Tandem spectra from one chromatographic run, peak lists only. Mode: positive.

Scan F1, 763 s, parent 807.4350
Peak m/z|I(rel)
807.434|100

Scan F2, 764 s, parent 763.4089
Peak m/z|I(rel)
763.408|100

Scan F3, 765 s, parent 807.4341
Peak m/z|I(rel)
807.435|100

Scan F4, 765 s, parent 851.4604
Peak m/z|I(rel)
849.479|1
851.460|100

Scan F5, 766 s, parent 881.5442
Peak m/z|I(rel)
551.303|2
623.325|2
879.493|4
881.542|100

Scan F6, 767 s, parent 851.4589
Peak m/z|I(rel)
663.353|1
851.459|100

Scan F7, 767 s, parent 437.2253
Peak m/z|I(rel)
89.060|3
133.086|2
199.133|2
201.112|4
215.128|5
437.225|100

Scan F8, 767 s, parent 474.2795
Peak m/z|I(rel)
473.269|5
474.279|100

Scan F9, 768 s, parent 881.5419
Peak m/z|I(rel)
879.489|8
881.542|100

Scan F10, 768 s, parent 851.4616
Peak m/z|I(rel)
849.481|1
851.460|100

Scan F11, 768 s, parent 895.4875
Peak m/z|I(rel)
895.487|100

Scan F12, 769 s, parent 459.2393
Peak m/z|I(rel)
89.060|1
133.086|2
213.149|1
215.129|2
459.238|100

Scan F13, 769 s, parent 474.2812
Peak m/z|I(rel)
473.268|3
474.279|100
474.781|46

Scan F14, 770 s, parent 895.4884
Peak m/z|I(rel)
707.384|1
721.398|1
895.489|100

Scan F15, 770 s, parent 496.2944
Peak m/z|I(rel)
169.121|2
199.134|2
496.294|100

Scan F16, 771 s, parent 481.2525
Peak m/z|I(rel)
199.135|1
201.112|1
215.129|1
481.251|100

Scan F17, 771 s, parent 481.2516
Peak m/z|I(rel)
89.060|1
133.087|1
199.133|1
201.112|1
215.128|1
481.251|100

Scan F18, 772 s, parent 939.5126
Peak m/z|I(rel)
751.410|1
765.426|1
939.514|100

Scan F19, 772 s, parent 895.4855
Peak m/z|I(rel)
721.401|1
893.508|1
895.488|100

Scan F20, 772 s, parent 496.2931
Peak m/z|I(rel)
199.133|2
494.761|2
496.293|100

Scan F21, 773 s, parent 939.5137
Peak m/z|I(rel)
751.407|1
765.424|1
939.512|100

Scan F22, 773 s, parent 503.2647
Peak m/z|I(rel)
89.059|1
199.133|1
201.112|1
215.128|1
503.265|100

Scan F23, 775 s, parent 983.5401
Peak m/z|I(rel)
795.433|1
809.449|1
983.538|100

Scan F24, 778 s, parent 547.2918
Peak m/z|I(rel)
89.060|1
133.086|1
199.135|1
201.113|1
215.129|2
253.141|1
545.295|1
547.292|100

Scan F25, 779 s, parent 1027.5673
Peak m/z|I(rel)
1027.566|100

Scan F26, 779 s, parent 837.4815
Peak m/z|I(rel)
821.448|2
835.467|3
837.482|100

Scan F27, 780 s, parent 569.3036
Peak m/z|I(rel)
157.123|2
199.132|1
201.112|2
215.128|2
227.164|1
341.279|1
569.304|100

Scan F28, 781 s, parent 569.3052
Peak m/z|I(rel)
89.060|1
121.077|1
133.087|1
157.123|1
199.134|1
201.113|2
215.128|3
569.304|100

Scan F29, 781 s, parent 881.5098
Peak m/z|I(rel)
865.477|2
879.496|3
881.508|100

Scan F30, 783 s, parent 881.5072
Peak m/z|I(rel)
879.494|6
881.508|100

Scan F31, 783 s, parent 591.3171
Peak m/z|I(rel)
199.134|1
201.113|3
215.129|3
589.319|1
591.318|100

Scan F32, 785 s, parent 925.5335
Peak m/z|I(rel)
923.520|7
925.534|100

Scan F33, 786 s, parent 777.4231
Peak m/z|I(rel)
589.320|1
777.423|100

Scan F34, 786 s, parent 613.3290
Peak m/z|I(rel)
157.123|2
199.134|2
201.112|7
215.128|7
613.330|100

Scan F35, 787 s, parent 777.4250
Peak m/z|I(rel)
589.321|1
777.425|100

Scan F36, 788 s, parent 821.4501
Peak m/z|I(rel)
633.346|1
821.451|100

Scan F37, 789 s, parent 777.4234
Peak m/z|I(rel)
215.128|1
589.320|1
777.424|100

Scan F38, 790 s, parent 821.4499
Peak m/z|I(rel)
633.345|1
821.449|100

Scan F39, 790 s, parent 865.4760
Peak m/z|I(rel)
677.370|1
865.476|100

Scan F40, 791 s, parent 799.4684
Peak m/z|I(rel)
83.085|4
97.101|7
99.044|5
107.086|3
125.096|4
133.086|3
197.117|4
199.134|3
215.128|100
216.132|10
241.144|3
259.155|15
260.158|3
303.181|12
347.207|6
391.231|2

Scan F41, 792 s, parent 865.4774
Peak m/z|I(rel)
677.372|1
865.478|100

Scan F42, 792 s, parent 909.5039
Peak m/z|I(rel)
721.398|1
722.403|1
909.504|100

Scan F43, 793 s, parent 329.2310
Peak m/z|I(rel)
80.974|2
98.984|23
174.992|2
329.231|100

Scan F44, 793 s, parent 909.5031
Peak m/z|I(rel)
721.398|1
909.503|100

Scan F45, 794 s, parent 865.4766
Peak m/z|I(rel)
677.369|1
865.477|100

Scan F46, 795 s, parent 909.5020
Peak m/z|I(rel)
721.398|1
909.503|100

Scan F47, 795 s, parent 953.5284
Peak m/z|I(rel)
765.424|2
766.427|1
953.530|100

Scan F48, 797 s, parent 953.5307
Peak m/z|I(rel)
765.425|1
766.426|1
953.530|100

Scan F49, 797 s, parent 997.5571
Peak m/z|I(rel)
809.451|2
997.555|100

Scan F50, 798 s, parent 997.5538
Peak m/z|I(rel)
621.345|1
809.449|2
810.450|1
997.556|100

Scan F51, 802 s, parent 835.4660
Peak m/z|I(rel)
227.165|1
833.461|1
835.467|100

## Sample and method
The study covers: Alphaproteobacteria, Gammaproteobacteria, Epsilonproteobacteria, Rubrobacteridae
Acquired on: maXis
Method: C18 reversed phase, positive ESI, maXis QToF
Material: bacterial cells
Extract: acetone extract of biomass
Study: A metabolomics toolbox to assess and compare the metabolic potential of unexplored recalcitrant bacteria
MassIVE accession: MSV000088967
